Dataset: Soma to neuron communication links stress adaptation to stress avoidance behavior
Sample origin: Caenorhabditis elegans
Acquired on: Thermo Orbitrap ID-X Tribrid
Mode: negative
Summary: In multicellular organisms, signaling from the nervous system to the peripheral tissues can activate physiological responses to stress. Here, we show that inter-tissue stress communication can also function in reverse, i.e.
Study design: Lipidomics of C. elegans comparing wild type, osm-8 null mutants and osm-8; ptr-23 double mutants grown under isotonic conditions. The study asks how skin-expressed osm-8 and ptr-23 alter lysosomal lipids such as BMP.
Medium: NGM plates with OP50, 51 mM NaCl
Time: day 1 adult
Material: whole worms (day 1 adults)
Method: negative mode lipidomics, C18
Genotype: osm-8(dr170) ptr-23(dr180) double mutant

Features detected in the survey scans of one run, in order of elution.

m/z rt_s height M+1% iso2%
506.2430 363 4.0e5 39 -
479.2238 363 4.0e5 20 36
762.5343 363 2.9e5 53 -
565.2848 363 1.7e5 - -
557.2401 363 1.4e5 - -
886.5805 363 1.1e5 - -
503.2686 363 7.6e4 - -
519.2632 363 6.9e4 - -
435.1870 363 6.7e4 - -
489.2520 363 6.6e4 - -
427.2148 364 3.8e5 20 -
727.5187 364 3.6e5 48 -
359.1524 364 2.8e5 - -
443.2273 364 2.8e5 - -
443.2631 364 2.2e5 - -
940.5307 364 1.8e5 67 -
589.3051 364 1.7e5 - -
443.2310 364 1.6e5 - -
603.3213 364 1.0e5 - -
861.5020 364 8.7e4 - -
397.2957 364 5.8e4 - -
659.3463 364 5.7e4 - -
515.3224 364 4.9e4 - -
698.5359 366 1.3e5 46 -
445.1711 366 5.6e4 - -
782.4969 367 1.9e5 58 -
383.3162 367 5.9e4 - -
267.1602 367 5.8e4 - -
413.2541 367 5.3e4 - -
904.5692 367 4.8e4 - -
798.5276 367 4.5e4 - -
485.2025 367 4.4e4 - -
882.5494 369 2.3e5 55 -
896.5644 369 1.3e5 54 -
856.5699 369 1.3e5 58 -
862.5438 369 1.1e5 - -
764.4863 369 9.8e4 - -
270.2155 369 5.5e4 - -
766.5017 369 5.3e4 - -
503.2138 370 9.6e4 - -
808.5125 372 2.7e5 47 -
746.4974 372 1.6e5 - -
454.3532 372 1.5e5 - -
887.5838 372 5.8e4 - -
463.3458 373 2.1e5 48 -
533.2604 373 1.2e5 - -
531.3171 373 1.0e5 - -
349.1501 373 9.7e4 - -
429.2855 373 6.4e4 - -
254.2205 373 6.2e4 - -
323.1499 373 5.7e4 - -
772.5126 375 3.8e5 52 -
387.2021 375 3.0e5 - -
379.2518 375 2.0e5 - -
512.2446 375 2.0e5 34 -
387.1657 375 2.0e5 - -
459.2241 375 1.8e5 47 -
379.1971 375 1.7e5 - -
880.5699 375 1.4e5 54 -
315.1085 375 1.3e5 - -
355.1394 375 1.2e5 - -
877.6002 375 1.2e5 - -
368.2417 375 9.8e4 - -
355.2488 375 9.4e4 - -
427.2334 375 9.4e4 - -
358.1949 375 9.2e4 - -
462.2423 375 8.8e4 - -
341.1235 375 8.6e4 - -
473.2024 375 8.4e4 - -
290.1325 375 8.1e4 - -
485.2754 375 8.0e4 - -
411.2022 375 7.8e4 - -
443.1922 375 7.5e4 - -
289.0928 375 7.4e4 - -
491.2860 375 7.3e4 - -
499.3637 375 7.1e4 - -
535.3123 375 7.0e4 - -
575.2708 375 7.0e4 - -
577.3228 375 6.9e4 - -
429.1763 375 6.7e4 - -
258.1063 375 6.2e4 - -
563.3075 375 6.0e4 - -
439.3789 375 5.6e4 - -
321.1918 375 5.2e4 - -
348.1743 375 5.0e4 - -
625.5773 376 3.9e5 - -
580.3391 376 3.5e5 19 -
329.1605 376 3.0e5 - -
671.5208 376 2.3e5 - -
461.1443 376 2.1e5 - -
329.1241 376 2.1e5 - -
363.2020 376 2.0e5 - -
259.0821 376 2.0e5 - -
383.1892 376 1.7e5 - -
355.1760 376 1.6e5 - -
291.1449 376 1.4e5 - -
363.1658 376 1.4e5 - -
303.1812 376 1.4e5 - -
495.4415 376 1.3e5 - -
319.1398 376 1.3e5 - -
